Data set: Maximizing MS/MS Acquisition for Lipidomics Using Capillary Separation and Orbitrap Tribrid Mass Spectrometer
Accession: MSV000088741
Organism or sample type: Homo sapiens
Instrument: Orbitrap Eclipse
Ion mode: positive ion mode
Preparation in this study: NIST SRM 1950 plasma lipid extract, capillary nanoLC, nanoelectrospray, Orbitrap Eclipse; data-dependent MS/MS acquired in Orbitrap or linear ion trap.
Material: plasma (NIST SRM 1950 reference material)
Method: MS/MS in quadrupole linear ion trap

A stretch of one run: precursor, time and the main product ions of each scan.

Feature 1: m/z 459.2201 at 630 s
[72.9901, 149],[123.0360, 223],[149.0531, 638],[166.9690, 504],[221.0220, 526],[225.0140, 999],[227.0060, 219],[239.0110, 745],[295.1500, 316],[299.0100, 682]

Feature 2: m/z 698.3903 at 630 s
[149.1100, 331],[167.0040, 280],[221.0970, 544],[225.0300, 864],[227.0800, 149],[239.0230, 999],[281.0781, 118],[295.2061, 525],[299.0250, 622],[369.1400, 386]

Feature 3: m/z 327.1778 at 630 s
[56.9800, 50],[95.0691, 60],[98.9901, 999],[121.0000, 49],[123.0450, 58],[153.0100, 90],[174.8320, 109],[233.0470, 116],[267.1400, 44],[309.2510, 76]

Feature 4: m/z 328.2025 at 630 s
[84.0170, 172],[85.0780, 210],[99.0000, 342],[123.0930, 412],[142.9761, 181],[184.0650, 139],[202.1170, 330],[221.0090, 715],[225.0570, 288],[238.9920, 999]

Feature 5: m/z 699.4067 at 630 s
[149.0270, 402],[202.1100, 429],[216.0570, 435],[221.0381, 579],[225.0030, 701],[238.9990, 999],[240.0121, 487],[295.0951, 510],[299.1430, 484],[369.1880, 551]

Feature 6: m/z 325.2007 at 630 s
[68.9900, 499],[83.0591, 634],[85.0210, 544],[95.0271, 475],[123.1560, 763],[193.0461, 443],[209.0841, 689],[251.1060, 938],[279.1640, 458],[307.0220, 999]

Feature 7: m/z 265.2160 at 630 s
[57.0050, 999],[109.1260, 671],[121.1120, 849],[123.0781, 799],[149.0500, 929],[159.0380, 618],[163.0020, 574],[205.1020, 756],[223.0280, 811],[247.1580, 605]

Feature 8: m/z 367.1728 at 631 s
[58.9530, 74],[85.0130, 43],[203.0630, 999],[226.0640, 172],[244.0211, 327],[278.9951, 36],[307.1551, 53],[309.0460, 33],[325.9531, 46],[349.1300, 99]

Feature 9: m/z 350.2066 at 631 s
[81.0821, 244],[99.0880, 440],[133.0560, 316],[142.9921, 872],[159.0520, 298],[171.0221, 929],[184.1010, 593],[202.1560, 999],[216.0910, 664],[332.1640, 419]

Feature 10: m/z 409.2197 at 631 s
[80.9240, 272],[97.1250, 299],[133.1010, 264],[193.2440, 293],[202.1221, 341],[228.9810, 999],[270.9450, 506],[335.0471, 383],[345.1021, 299],[391.0960, 711]

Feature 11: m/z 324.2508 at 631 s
[56.9680, 125],[58.9890, 105],[81.0220, 212],[86.9791, 87],[101.0431, 165],[102.0580, 151],[115.1520, 101],[144.9900, 147],[202.0450, 193],[250.2110, 999]

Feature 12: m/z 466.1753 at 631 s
[123.0440, 20],[337.0900, 190],[393.0670, 999],[393.7200, 27],[449.1411, 148]

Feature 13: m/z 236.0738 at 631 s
[56.9751, 784],[57.9840, 170],[95.0071, 436],[105.0800, 182],[140.9750, 600],[179.0760, 211],[180.2320, 702],[208.0591, 116],[218.2340, 113],[219.0291, 999]

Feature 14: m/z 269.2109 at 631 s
[54.9551, 326],[56.9330, 117],[69.0071, 63],[80.9891, 61],[97.1090, 47],[99.0471, 999],[109.1050, 45],[111.0750, 48],[165.0830, 49],[209.0600, 50]

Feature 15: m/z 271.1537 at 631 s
[56.9430, 999],[81.0340, 617],[95.0500, 625],[109.0830, 639],[123.0700, 508],[141.9820, 501],[169.0610, 646],[197.1131, 896],[213.1310, 558],[253.1410, 867]

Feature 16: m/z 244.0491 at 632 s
[54.9131, 749],[72.9501, 252],[81.0540, 161],[83.0461, 999],[84.9680, 141],[95.0780, 131],[159.9100, 217],[163.1250, 177],[180.1561, 313],[226.2141, 527]

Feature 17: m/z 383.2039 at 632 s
[109.0730, 539],[121.0390, 657],[123.0500, 772],[137.0900, 608],[164.9131, 516],[179.0371, 428],[203.0090, 999],[219.1320, 654],[285.0881, 438],[323.0740, 444]

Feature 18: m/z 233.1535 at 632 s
[56.9840, 999],[58.9990, 602],[69.0321, 526],[119.0140, 584],[145.0890, 578],[149.0490, 552],[158.9950, 570],[175.0101, 505],[187.0591, 732],[215.0710, 608]

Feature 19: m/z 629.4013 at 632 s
[102.0451, 999],[123.0390, 699],[184.0190, 623],[240.2701, 346],[260.1290, 454],[328.1190, 327],[371.2801, 595],[381.6920, 321],[385.0540, 344],[385.4700, 366]

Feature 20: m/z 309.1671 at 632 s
[57.0110, 172],[58.9481, 999],[83.0800, 61],[94.9691, 65],[109.0751, 66],[117.0940, 65],[123.0350, 302],[144.9610, 80],[163.0540, 66],[291.1350, 82]

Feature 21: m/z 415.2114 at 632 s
[72.8951, 26],[91.0721, 61],[119.1200, 999],[123.0480, 32],[135.0781, 22],[344.9720, 122]

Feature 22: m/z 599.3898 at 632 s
[84.0821, 190],[102.0970, 362],[123.1140, 380],[166.1650, 192],[184.1820, 636],[216.1490, 734],[298.2300, 999],[302.2721, 106],[385.1671, 512],[499.3130, 364]

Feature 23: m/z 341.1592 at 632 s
[73.0321, 381],[81.0681, 50],[91.0540, 293],[99.0110, 999],[133.0511, 159],[165.1100, 47],[176.9921, 832],[209.1450, 41],[323.0800, 66],[324.9270, 105]

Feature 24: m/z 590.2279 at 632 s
[88.1090, 150],[122.9850, 46],[142.0311, 999],[184.1691, 31],[203.1601, 34],[306.6960, 34],[382.8450, 41],[501.2650, 37],[526.3160, 33],[537.2120, 36]

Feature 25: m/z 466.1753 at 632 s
[84.0381, 104],[123.1521, 142],[285.1991, 68],[338.0600, 114],[392.8520, 151],[393.2300, 199],[394.1690, 999],[411.1670, 174],[414.2780, 87],[450.1830, 182]

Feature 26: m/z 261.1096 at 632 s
[57.0060, 756],[111.9280, 594],[135.1620, 999],[145.0060, 789],[149.0510, 570],[161.1640, 851],[201.1120, 660],[215.1740, 617],[219.0361, 793],[242.9330, 990]

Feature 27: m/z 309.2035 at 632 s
[56.9851, 176],[58.9921, 999],[117.0360, 77],[123.0210, 410],[132.9871, 54],[135.0710, 54],[165.0461, 53],[213.0070, 54],[263.1910, 76],[291.1070, 110]

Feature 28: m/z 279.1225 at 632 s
[56.9750, 112],[59.0190, 22],[133.1320, 23],[149.0560, 999],[219.1080, 52]

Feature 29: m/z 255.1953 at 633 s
[57.0231, 227],[94.9861, 188],[109.1240, 428],[123.1030, 192],[135.0680, 193],[139.0280, 243],[149.0880, 180],[151.0331, 302],[167.1040, 183],[195.1100, 999]

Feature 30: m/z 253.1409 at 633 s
[57.0161, 615],[95.0830, 351],[99.0650, 999],[109.1191, 277],[123.0421, 273],[140.9690, 617],[178.9850, 919],[182.0140, 269],[196.9751, 757],[225.0831, 334]
